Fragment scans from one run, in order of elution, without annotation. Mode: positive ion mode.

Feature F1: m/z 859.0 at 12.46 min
<peaks>
(134.9 24)
(172.9 23)
(226.8 44)
(236.5 25)
(243.8 35)
(336.7 24)
(379.7 24)
(430.6 28)
(441.5 23)
(469.7 23)
(788.0 57)
(790.0 38)
(855.0 30)
(855.1 30)
(856.1 26)
(857.0 29)
(859.0 100)
(859.0 45)
</peaks>

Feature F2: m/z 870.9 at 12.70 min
<peaks>
(125.0 36)
(158.9 35)
(223.3 35)
(226.8 100)
(301.0 31)
(361.0 31)
(406.7 31)
(430.6 39)
(445.6 33)
(489.1 29)
(563.2 33)
(592.9 49)
(593.9 35)
(624.4 31)
(702.4 43)
(867.2 44)
(868.9 40)
(871.0 96)
</peaks>

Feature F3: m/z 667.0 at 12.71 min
<peaks>
(226.8 15)
(251.1 15)
(256.9 12)
(324.8 15)
(324.9 18)
(327.0 12)
(364.9 13)
(388.9 13)
(477.9 12)
(478.7 13)
(600.0 13)
(603.1 12)
(664.1 32)
(664.1 18)
(665.0 13)
(665.0 12)
(665.1 43)
(667.1 100)
</peaks>

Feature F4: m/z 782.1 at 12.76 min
<peaks>
(183.9 82)
(184.9 47)
(185.9 18)
(192.0 18)
(198.9 20)
(208.9 19)
(228.3 25)
(252.9 100)
(252.9 22)
(270.9 50)
(362.7 32)
(382.9 20)
(383.9 24)
(430.6 28)
(471.1 20)
(492.0 18)
(600.1 19)
(778.9 18)
</peaks>

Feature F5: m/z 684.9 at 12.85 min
<peaks>
(97.0 10)
(193.8 11)
(196.9 9)
(261.0 12)
(302.9 10)
(311.0 14)
(312.0 11)
(342.9 11)
(358.0 12)
(590.0 10)
(613.0 11)
(617.0 12)
(681.1 10)
(683.0 11)
(683.1 13)
(685.0 100)
(685.1 13)
(685.2 10)
</peaks>

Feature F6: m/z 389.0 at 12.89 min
<peaks>
(77.3 35)
(87.1 36)
(151.4 38)
(178.9 26)
(192.0 33)
(201.9 26)
(235.0 30)
(236.9 26)
(251.0 35)
(256.0 32)
(283.5 40)
(286.9 30)
(301.0 43)
(331.0 28)
(343.9 35)
(352.5 30)
(387.0 41)
(389.0 100)
</peaks>

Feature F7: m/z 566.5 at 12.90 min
<peaks>
(64.9 7)
(68.2 7)
(73.8 8)
(93.0 8)
(105.0 8)
(158.9 53)
(159.9 7)
(226.8 100)
(227.8 12)
(338.0 7)
(339.9 10)
(362.7 8)
(363.1 7)
(429.1 10)
(431.1 8)
(530.9 10)
(564.0 8)
(565.0 7)
</peaks>

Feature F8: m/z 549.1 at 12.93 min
<peaks>
(83.0 35)
(85.4 36)
(180.4 36)
(188.8 37)
(222.0 36)
(257.5 41)
(345.0 41)
(345.9 36)
(349.0 39)
(482.9 42)
(484.7 36)
(545.0 40)
(546.0 40)
(547.0 100)
(547.0 58)
(547.1 42)
(547.5 41)
(549.1 48)
</peaks>

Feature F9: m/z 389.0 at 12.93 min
<peaks>
(111.0 22)
(161.0 20)
(167.6 21)
(191.7 30)
(197.7 22)
(233.0 25)
(242.9 23)
(261.0 23)
(286.9 24)
(303.0 28)
(303.1 21)
(318.9 21)
(342.5 20)
(351.7 28)
(368.1 27)
(387.0 23)
(389.0 100)
(389.1 20)
</peaks>

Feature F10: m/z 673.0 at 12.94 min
<peaks>
(52.8 47)
(65.2 41)
(137.0 53)
(252.4 36)
(265.8 37)
(322.0 37)
(329.1 38)
(336.1 44)
(362.7 41)
(403.0 40)
(517.1 45)
(519.0 39)
(585.6 41)
(668.2 36)
(669.2 59)
(670.9 51)
(671.1 100)
(673.1 94)
</peaks>

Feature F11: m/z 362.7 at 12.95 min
<peaks>
(90.9 24)
(105.9 16)
(124.0 15)
(158.8 23)
(158.8 100)
(208.9 16)
(212.9 15)
(226.8 41)
(275.0 19)
(312.8 18)
(315.0 20)
(345.9 26)
(359.9 15)
(360.9 18)
(361.0 26)
(361.0 16)
(361.1 16)
(362.9 18)
</peaks>

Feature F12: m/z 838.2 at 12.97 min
<peaks>
(119.0 7)
(158.8 14)
(163.9 11)
(209.0 10)
(226.8 53)
(257.2 8)
(303.1 8)
(362.7 33)
(363.7 10)
(430.6 100)
(431.6 11)
(491.0 8)
(498.5 8)
(498.5 12)
(566.5 8)
(609.4 9)
(835.2 11)
(838.2 14)
</peaks>

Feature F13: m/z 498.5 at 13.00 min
<peaks>
(90.9 12)
(139.0 10)
(151.0 9)
(156.8 11)
(157.1 12)
(158.8 100)
(159.8 14)
(164.0 12)
(172.0 10)
(219.3 12)
(226.8 77)
(227.8 11)
(332.9 10)
(366.6 9)
(430.5 13)
(433.0 10)
(495.9 18)
(496.5 11)
</peaks>

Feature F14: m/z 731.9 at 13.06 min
<peaks>
(65.3 45)
(129.0 41)
(158.8 44)
(163.9 100)
(183.9 41)
(226.8 58)
(228.8 41)
(243.8 44)
(324.8 41)
(359.0 50)
(384.9 41)
(435.0 41)
(474.0 41)
(480.9 40)
(688.9 41)
(728.0 41)
(730.1 52)
(731.9 55)
</peaks>

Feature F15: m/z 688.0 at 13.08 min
<peaks>
(104.0 27)
(109.0 27)
(183.9 52)
(222.9 29)
(261.1 26)
(276.7 24)
(311.0 71)
(312.1 50)
(352.6 25)
(364.0 44)
(430.8 28)
(617.0 65)
(618.0 57)
(684.9 100)
(685.1 54)
(685.2 30)
(685.9 74)
(686.0 33)
</peaks>

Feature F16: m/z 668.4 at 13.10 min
<peaks>
(158.8 43)
(177.0 37)
(226.8 100)
(227.8 47)
(228.8 40)
(242.7 41)
(258.7 35)
(309.0 48)
(362.7 75)
(363.7 43)
(430.6 93)
(498.5 48)
(533.8 37)
(568.9 38)
(601.1 67)
(601.1 50)
(603.1 35)
(634.4 45)
</peaks>

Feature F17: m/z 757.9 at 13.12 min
<peaks>
(146.9 32)
(154.9 25)
(158.8 39)
(163.9 35)
(183.9 94)
(226.8 100)
(354.6 27)
(362.7 28)
(549.1 26)
(577.1 46)
(595.1 26)
(617.0 32)
(693.0 28)
(702.9 26)
(714.9 77)
(715.9 53)
(716.9 26)
(757.9 82)
</peaks>

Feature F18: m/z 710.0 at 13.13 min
<peaks>
(158.8 16)
(163.9 44)
(226.8 54)
(294.7 14)
(361.0 17)
(362.0 19)
(362.7 22)
(378.0 14)
(430.6 46)
(455.9 17)
(566.5 16)
(594.1 17)
(667.0 20)
(706.0 29)
(707.0 24)
(707.1 19)
(708.0 17)
(710.0 100)
</peaks>

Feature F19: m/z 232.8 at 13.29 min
<peaks>
(48.9 22)
(50.5 15)
(87.7 22)
(90.4 20)
(96.9 18)
(97.9 20)
(112.8 22)
(120.9 17)
(140.8 37)
(158.8 100)
(164.9 17)
(169.8 15)
(170.8 15)
(181.8 20)
(190.8 17)
(197.0 17)
(198.7 16)
(211.7 17)
</peaks>

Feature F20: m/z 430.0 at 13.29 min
<peaks>
(183.9 24)
(214.8 25)
(244.5 19)
(246.5 18)
(250.8 18)
(253.5 23)
(254.5 18)
(289.9 19)
(396.0 18)
(400.0 25)
(400.5 41)
(409.0 100)
(409.5 62)
(410.0 19)
(415.5 19)
(418.0 18)
(418.5 27)
(421.0 24)
</peaks>

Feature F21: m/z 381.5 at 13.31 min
<peaks>
(124.9 36)
(136.0 32)
(137.0 33)
(145.0 41)
(178.9 38)
(214.8 33)
(232.8 32)
(250.8 31)
(277.3 40)
(287.6 32)
(288.9 32)
(288.9 36)
(312.6 35)
(315.9 32)
(316.9 34)
(328.1 34)
(340.9 100)
(341.9 41)
</peaks>

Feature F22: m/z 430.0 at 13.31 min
<peaks>
(128.9 21)
(214.8 21)
(262.5 25)
(263.0 21)
(276.0 21)
(340.9 40)
(361.6 20)
(365.1 21)
(400.0 41)
(406.4 24)
(409.0 100)
(409.5 52)
(410.0 32)
(416.4 20)
(418.0 20)
(421.0 28)
(421.5 27)
(430.0 39)
</peaks>

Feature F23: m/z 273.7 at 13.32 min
<peaks>
(86.6 20)
(133.1 24)
(151.2 22)
(158.8 100)
(162.8 23)
(174.8 21)
(176.8 32)
(179.8 21)
(180.3 22)
(185.9 24)
(190.3 25)
(194.7 22)
(202.8 22)
(208.9 28)
(210.8 23)
(217.7 24)
(260.8 22)
(262.2 26)
</peaks>

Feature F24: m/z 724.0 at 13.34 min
<peaks>
(141.0 20)
(143.3 19)
(144.2 18)
(174.9 22)
(183.9 100)
(198.6 24)
(215.0 22)
(281.1 20)
(288.7 22)
(310.9 18)
(359.0 17)
(395.0 19)
(413.0 19)
(583.1 96)
(584.1 52)
(585.1 22)
(591.3 22)
(719.0 18)
</peaks>

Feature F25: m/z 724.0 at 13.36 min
<peaks>
(103.8 17)
(119.0 18)
(127.1 22)
(129.9 17)
(150.0 21)
(183.9 100)
(268.9 17)
(328.0 18)
(336.8 19)
(353.0 18)
(364.0 20)
(371.1 18)
(395.0 31)
(396.0 33)
(580.3 19)
(583.1 86)
(584.1 31)
(630.2 22)
</peaks>

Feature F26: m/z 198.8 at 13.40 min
<peaks>
(49.4 34)
(116.9 34)
(119.5 37)
(120.6 37)
(120.9 63)
(122.9 63)
(130.9 50)
(138.9 100)
(139.9 52)
(140.8 34)
(150.8 44)
(152.9 36)
(156.9 53)
(158.8 33)
(178.8 44)
(179.8 35)
(192.8 36)
(195.6 37)
</peaks>

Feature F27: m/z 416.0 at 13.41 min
<peaks>
(111.4 52)
(138.4 100)
(147.9 52)
(154.8 48)
(155.9 55)
(158.9 49)
(171.9 51)
(233.5 50)
(239.0 80)
(240.5 47)
(241.5 50)
(253.0 50)
(261.0 81)
(264.1 59)
(268.1 53)
(280.3 47)
(342.9 75)
(386.5 61)
</peaks>

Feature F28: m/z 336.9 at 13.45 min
<peaks>
(131.8 41)
(132.9 37)
(205.3 56)
(217.2 40)
(222.2 48)
(224.0 40)
(232.4 57)
(233.8 46)
(245.7 44)
(249.7 42)
(263.7 39)
(268.7 80)
(276.7 44)
(278.7 48)
(278.7 38)
(294.7 100)
(296.7 43)
(314.7 40)
</peaks>

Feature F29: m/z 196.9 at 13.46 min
<peaks>
(72.8 53)
(92.7 56)
(96.8 49)
(106.9 97)
(120.9 38)
(120.9 44)
(130.7 46)
(136.4 39)
(138.8 100)
(138.9 51)
(146.9 43)
(156.8 38)
(163.0 48)
(168.8 46)
(174.8 72)
(176.8 56)
(179.8 55)
(192.8 43)
</peaks>

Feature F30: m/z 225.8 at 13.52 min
<peaks>
(64.1 34)
(88.9 35)
(96.9 35)
(100.2 41)
(101.9 37)
(114.9 40)
(116.9 36)
(120.9 57)
(128.9 33)
(134.4 33)
(138.9 58)
(144.8 35)
(156.9 100)
(165.8 42)
(174.9 64)
(184.8 49)
(186.8 36)
(200.8 38)
</peaks>

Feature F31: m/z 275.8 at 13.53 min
<peaks>
(77.3 28)
(100.0 23)
(143.9 23)
(155.8 21)
(173.6 33)
(180.8 21)
(182.8 22)
(196.9 21)
(198.8 47)
(202.8 22)
(204.7 27)
(216.8 84)
(217.8 21)
(229.8 23)
(234.8 100)
(235.8 28)
(236.8 37)
(254.2 24)
</peaks>

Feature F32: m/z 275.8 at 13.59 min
<peaks>
(69.1 16)
(69.5 17)
(74.1 19)
(101.9 19)
(124.9 17)
(180.8 27)
(182.9 17)
(185.8 19)
(198.8 94)
(199.8 17)
(200.8 27)
(201.8 17)
(201.8 17)
(216.8 56)
(229.3 20)
(234.8 100)
(236.8 33)
(252.8 27)
</peaks>

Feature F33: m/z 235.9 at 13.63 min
<peaks>
(102.1 47)
(106.9 37)
(122.9 38)
(129.9 39)
(130.0 43)
(130.9 44)
(134.8 52)
(140.8 37)
(141.7 37)
(150.9 42)
(156.9 100)
(160.9 42)
(182.7 39)
(184.8 36)
(193.8 49)
(194.8 39)
(203.8 39)
(216.8 55)
</peaks>

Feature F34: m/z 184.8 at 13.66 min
<peaks>
(53.2 52)
(64.0 50)
(82.4 43)
(88.9 37)
(97.9 62)
(103.0 54)
(104.9 64)
(113.9 38)
(116.9 100)
(126.8 44)
(130.9 41)
(131.9 50)
(134.8 44)
(138.9 51)
(139.0 53)
(140.8 51)
(156.9 39)
(174.9 37)
</peaks>

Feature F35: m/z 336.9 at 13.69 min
<peaks>
(53.2 39)
(64.5 54)
(173.0 39)
(192.9 42)
(196.9 39)
(203.0 50)
(230.8 41)
(245.2 41)
(258.7 100)
(259.7 44)
(269.7 46)
(275.1 39)
(276.7 89)
(276.7 54)
(291.2 43)
(294.7 43)
(295.7 72)
(336.7 40)
</peaks>

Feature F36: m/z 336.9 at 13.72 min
<peaks>
(182.9 32)
(209.0 58)
(217.8 40)
(219.7 55)
(222.2 35)
(232.2 54)
(242.7 41)
(258.7 42)
(259.7 48)
(259.7 43)
(276.7 37)
(278.7 39)
(293.9 42)
(294.7 100)
(296.7 72)
(299.7 47)
(312.7 55)
(326.9 41)
</peaks>

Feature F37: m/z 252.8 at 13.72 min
<peaks>
(75.3 28)
(134.0 30)
(141.9 25)
(153.4 27)
(157.0 25)
(165.8 25)
(167.0 24)
(168.8 28)
(177.8 23)
(183.8 80)
(195.0 26)
(198.8 51)
(217.8 27)
(234.7 40)
(234.8 100)
(235.8 27)
(247.7 27)
(252.8 33)
</peaks>

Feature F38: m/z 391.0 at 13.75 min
<peaks>
(91.3 31)
(124.9 31)
(130.9 31)
(148.9 100)
(202.8 31)
(230.8 28)
(241.8 29)
(249.8 46)
(253.7 33)
(258.7 29)
(261.2 31)
(312.1 27)
(323.2 28)
(324.6 26)
(334.3 35)
(338.4 28)
(352.1 35)
(354.6 33)
</peaks>

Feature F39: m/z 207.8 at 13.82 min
<peaks>
(104.9 47)
(120.9 100)
(122.6 24)
(130.9 34)
(132.8 27)
(138.9 40)
(140.9 45)
(140.9 44)
(148.8 51)
(156.9 51)
(156.9 61)
(159.0 28)
(168.8 46)
(176.8 32)
(182.3 50)
(184.5 42)
(185.8 28)
(194.8 42)
</peaks>

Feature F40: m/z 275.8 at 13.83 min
<peaks>
(45.7 20)
(54.6 19)
(81.1 23)
(181.8 17)
(186.9 18)
(187.7 17)
(198.8 47)
(199.8 26)
(204.8 19)
(214.9 16)
(216.8 32)
(217.8 17)
(234.7 18)
(234.8 100)
(244.9 17)
(252.7 21)
(252.8 24)
(253.8 17)
</peaks>

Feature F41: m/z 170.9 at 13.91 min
<peaks>
(46.3 36)
(51.6 33)
(63.8 26)
(64.1 30)
(90.8 26)
(115.9 39)
(116.8 100)
(117.9 43)
(123.1 18)
(134.8 36)
(135.8 30)
(136.8 54)
(152.8 35)
(170.8 30)
(170.9 43)
</peaks>

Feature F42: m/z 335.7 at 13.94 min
<peaks>
(100.9 37)
(145.9 40)
(160.9 37)
(176.8 50)
(214.8 40)
(217.2 48)
(230.8 40)
(231.3 37)
(237.8 37)
(252.7 44)
(253.8 40)
(258.7 70)
(276.7 76)
(277.7 36)
(288.6 41)
(294.7 78)
(296.7 37)
(312.7 100)
</peaks>

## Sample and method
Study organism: Bryozoans and Tunicates
Instrument: maXis
Study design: Benthic interaction samples (mostly bryozoans and tunicates) were collected from ARMS plates in Moorea.
Preparation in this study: Extracted with ethyl acetate and methanol; UPLC-MS/MS on a Bruker maXis qTOF.
Setting: ARMS plates, Moorea, Pacific Ocean
Method: UPLC-MS/MS qTOF maXis
Extract: ethyl acetate and methanol
Data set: Moorea Interactions 2014 UPLC-MS/MS qTOF Maxis
